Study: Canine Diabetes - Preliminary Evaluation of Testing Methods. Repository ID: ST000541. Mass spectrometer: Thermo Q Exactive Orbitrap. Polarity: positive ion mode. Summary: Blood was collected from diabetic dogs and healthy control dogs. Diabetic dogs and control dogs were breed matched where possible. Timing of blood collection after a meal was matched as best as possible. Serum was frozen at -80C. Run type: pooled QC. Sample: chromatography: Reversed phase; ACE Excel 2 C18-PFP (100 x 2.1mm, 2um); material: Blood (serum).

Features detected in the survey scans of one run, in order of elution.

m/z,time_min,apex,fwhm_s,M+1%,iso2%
103.0864,14.44,3.4e5,1,-,-
97.0760,14.44,3.2e5,13,-,-
140.0816,14.44,1.8e5,2,-,-
126.1025,14.44,1.5e5,2,-,-
128.0818,14.44,1.2e5,2,-,-
128.1180,14.45,2.0e5,2,-,-
804.5498,14.45,1.8e5,57,-,-
780.5517,14.46,6.1e5,165,-,-
805.5529,14.46,1.0e5,32,-,-
794.6011,14.46,9.8e4,5,68,-
81.5204,14.46,5.4e5,3,-,-
89.5066,14.47,7.7e5,2,-,-
781.5548,14.47,3.2e5,144,-,-
227.2000,14.47,1.6e5,5,-,-
92.0062,14.47,1.2e5,4,-,-
614.4829,14.48,1.0e5,5,48,-
794.6123,14.48,1.3e5,11,-,-
109.0225,14.49,5.4e5,10,-,-
370.2941,14.49,2.9e5,3,-,-
432.7626,14.49,1.6e5,64,-,-
375.2496,14.49,1.5e5,3,29,-
126.1025,14.50,1.8e5,2,-,-
111.0379,14.51,4.8e5,2,-,-
310.3095,14.51,1.7e5,3,22,-
328.3199,14.52,1.7e5,2,20,-
70.9910,14.53,1.6e5,7,-,-
277.1791,14.53,6.7e5,2,22,-
89.0081,14.53,5.4e5,5,-,-
262.1430,14.53,3.4e5,2,16,-
128.1180,14.53,2.1e5,7,-,-
92.5032,14.53,3.1e5,2,-,-
81.5204,14.54,4.8e5,2,-,-
570.4564,14.55,1.7e5,5,29,-
70.9910,14.55,1.5e5,3,-,-
91.0084,14.55,3.4e5,11,-,-
433.2639,14.55,9.6e4,25,-,-
111.0542,14.56,1.0e5,4,-,-
134.0317,14.56,1.1e5,4,-,-
89.5066,14.57,7.6e5,1,-,-
221.1530,14.57,1.2e5,2,-,-
89.0081,14.57,5.5e5,1,-,-
283.2623,14.57,4.1e5,2,22,-
468.3888,14.57,1.6e5,2,28,-
90.5258,14.58,6.5e5,21,-,-
84.0576,14.58,1.1e5,8,-,-
89.5066,14.58,7.6e5,1,-,-
163.0749,14.59,5.7e5,6,11,-
365.1347,14.59,3.4e5,7,24,-
343.1530,14.59,3.2e5,6,23,-
360.1796,14.59,2.2e5,2,-,-
111.1425,14.60,1.1e5,3,-,-
526.4302,14.61,2.7e5,6,-,-
110.8965,14.61,9.7e4,2,-,-
89.5066,14.62,7.5e5,3,-,-
92.0063,14.62,1.0e5,4,-,-
91.0055,14.62,1.3e5,11,-,-
81.5204,14.62,4.6e5,3,-,-
110.9885,14.63,2.7e5,8,-,-
403.2469,14.64,2.3e5,7,-,-
794.6124,14.64,1.3e5,8,-,-
89.0080,14.64,4.4e5,1,-,-
424.3622,14.64,2.6e5,3,32,-
70.9910,14.64,2.0e5,5,-,-
443.2393,14.64,1.0e5,5,-,-
89.0081,14.65,4.9e5,1,-,-
81.5204,14.65,4.3e5,1,-,-
111.1420,14.66,9.8e4,1,-,-
113.0706,14.66,5.3e5,2,-,-
103.0864,14.66,3.3e5,6,-,-
140.0816,14.66,2.4e5,3,-,-
134.0708,14.67,1.1e5,30,-,-
92.0062,14.67,1.0e5,2,-,-
482.4042,14.68,5.3e5,6,30,8
89.0081,14.68,4.7e5,1,-,-
108.0557,14.68,1.2e5,23,-,-
487.3595,14.69,1.2e5,5,29,-
112.0502,14.69,1.1e5,16,-,-
92.0060,14.69,9.9e4,2,-,-
81.5204,14.70,3.8e5,1,-,-
275.2573,14.70,1.7e5,3,-,-
241.2156,14.70,1.1e5,7,-,-
313.1425,14.71,3.5e5,2,22,-
229.5823,14.71,3.7e5,3,27,-
297.2398,14.71,1.5e5,3,-,-
89.5066,14.71,6.3e5,2,-,-
89.0081,14.71,4.9e5,2,-,-
209.0690,14.71,3.2e5,2,20,-
301.1400,14.71,1.1e5,2,-,-
230.5797,14.72,1.6e5,2,32,-
210.0666,14.72,1.2e5,3,39,-
119.0601,14.73,1.1e5,28,-,-
380.3360,14.73,5.0e5,3,24,-
228.2316,14.73,2.6e5,2,13,-
385.2914,14.73,2.2e5,2,23,-
363.3092,14.73,1.8e5,2,22,-
506.3609,14.74,1.0e5,19,-,-
796.5835,14.74,9.9e4,10,-,-
89.0081,14.75,4.9e5,1,-,-
92.5031,14.75,2.6e5,14,-,-
91.0083,14.75,2.8e5,3,-,-
421.3512,14.76,1.7e5,6,30,-
89.5066,14.76,6.7e5,1,-,-
89.0081,14.76,4.7e5,1,-,-
92.0062,14.76,1.3e5,2,-,-
91.0055,14.76,1.1e5,8,-,-
794.6013,14.76,1.0e5,9,-,-
443.3333,14.77,3.4e5,6,26,-
70.9910,14.77,1.5e5,7,-,-
89.0081,14.78,4.7e5,1,-,-
111.9870,14.78,1.0e5,19,-,-
84.0576,14.78,9.8e4,3,-,-
111.1420,14.78,9.9e4,4,-,-
109.0224,14.79,4.4e5,35,-,-
92.0063,14.79,1.1e5,4,-,-
110.8969,14.79,1.0e5,5,-,-
336.3096,14.80,6.3e5,3,-,-
113.0705,14.80,5.2e5,1,-,-
91.0083,14.80,2.9e5,5,-,-
140.0816,14.80,2.3e5,1,-,-
128.1180,14.80,2.2e5,4,-,-
136.0867,14.80,9.8e4,1,-,-
341.2651,14.81,3.1e5,2,22,-
319.2832,14.81,3.0e5,2,24,-
485.1114,14.81,2.0e5,3,42,32
190.0708,14.81,1.5e5,3,-,-
445.1189,14.81,5.0e5,3,42,26
463.1295,14.81,4.7e5,3,44,27
223.0625,14.81,1.7e5,3,-,-
480.1561,14.82,4.2e5,3,39,27
337.3130,14.82,1.3e5,3,-,-
297.0817,14.82,9.9e4,2,-,-
70.9909,14.82,1.7e5,1,-,-
111.0538,14.82,1.6e5,6,-,-
526.4299,14.83,1.1e5,4,-,-
419.7471,14.84,1.7e5,64,-,-
794.6121,14.84,1.3e5,3,-,-
89.0081,14.84,5.4e5,2,-,-
377.3249,14.84,4.2e5,5,18,-
399.3068,14.84,4.7e5,6,21,-
286.3096,14.84,3.4e5,4,22,-
110.9909,14.85,2.1e5,2,-,-
122.0710,14.85,2.3e5,11,-,-
92.0063,14.85,9.5e4,2,-,-
81.5204,14.86,3.5e5,10,-,-
74.0600,14.86,4.0e5,4,-,-
91.0083,14.87,2.9e5,2,-,-
126.1024,14.87,1.6e5,1,-,-
89.5066,14.87,6.1e5,3,-,-
70.9910,14.88,1.7e5,5,-,-
89.5066,14.90,6.4e5,2,-,-
89.0081,14.90,4.4e5,2,-,-
92.5031,14.90,3.0e5,11,-,-
92.0064,14.90,9.6e4,2,-,-
103.0865,14.90,3.5e5,3,-,-
275.2573,14.91,2.2e5,2,16,-
92.0062,14.91,1.1e5,3,-,-
113.0706,14.92,6.4e5,2,7,-
108.0683,14.92,9.5e4,4,-,-
297.2400,14.92,1.1e5,2,-,-
355.2807,14.92,4.5e5,6,21,-
333.2986,14.93,4.1e5,6,25,-
151.0967,14.93,1.4e5,17,-,-
89.5066,14.94,6.6e5,3,-,-
74.0600,14.94,3.5e5,2,-,-
89.0081,14.94,5.2e5,6,-,-
97.0760,14.94,4.4e5,30,-,-
256.2993,14.94,3.4e5,3,-,-
87.0553,14.94,2.0e5,1,-,-
87.0916,14.94,1.7e5,1,-,-
574.5756,14.94,2.1e5,4,43,-
126.1025,14.94,2.0e5,3,-,-
177.1131,14.94,1.1e5,6,-,-
110.0231,14.95,3.3e5,9,-,-
84.0575,14.95,2.0e5,3,-,-
115.0501,14.95,1.0e5,1,-,-
111.0385,14.95,6.3e5,11,-,-
71.0853,14.95,3.6e5,1,-,-
70.9910,14.95,1.5e5,2,-,-
110.9894,14.95,2.6e5,4,-,-
140.0815,14.95,2.5e5,5,-,-
128.1179,14.95,2.4e5,4,-,-
304.2982,14.95,2.4e5,3,-,-
299.2561,14.95,2.0e5,3,-,-
128.0817,14.95,1.9e5,5,-,-
111.9873,14.95,1.2e5,2,-,-
92.0061,14.96,1.0e5,2,-,-
71.0852,14.96,3.3e5,1,-,-
81.5204,14.96,2.7e5,2,-,-
74.0600,14.97,3.8e5,7,-,-
84.0574,14.97,2.3e5,3,-,-
796.5847,14.97,1.2e5,1,-,-
109.5156,14.97,1.0e5,1,-,-
130.5332,14.97,9.9e4,2,-,-
70.9910,14.97,1.9e5,3,-,-
121.0230,14.97,4.2e5,8,-,-
116.5240,14.99,9.6e4,2,-,-
81.5204,14.99,3.0e5,1,-,-
71.0852,14.99,2.5e5,1,-,-
125.5294,14.99,1.3e5,2,-,-
83.0409,14.99,1.2e5,6,-,-
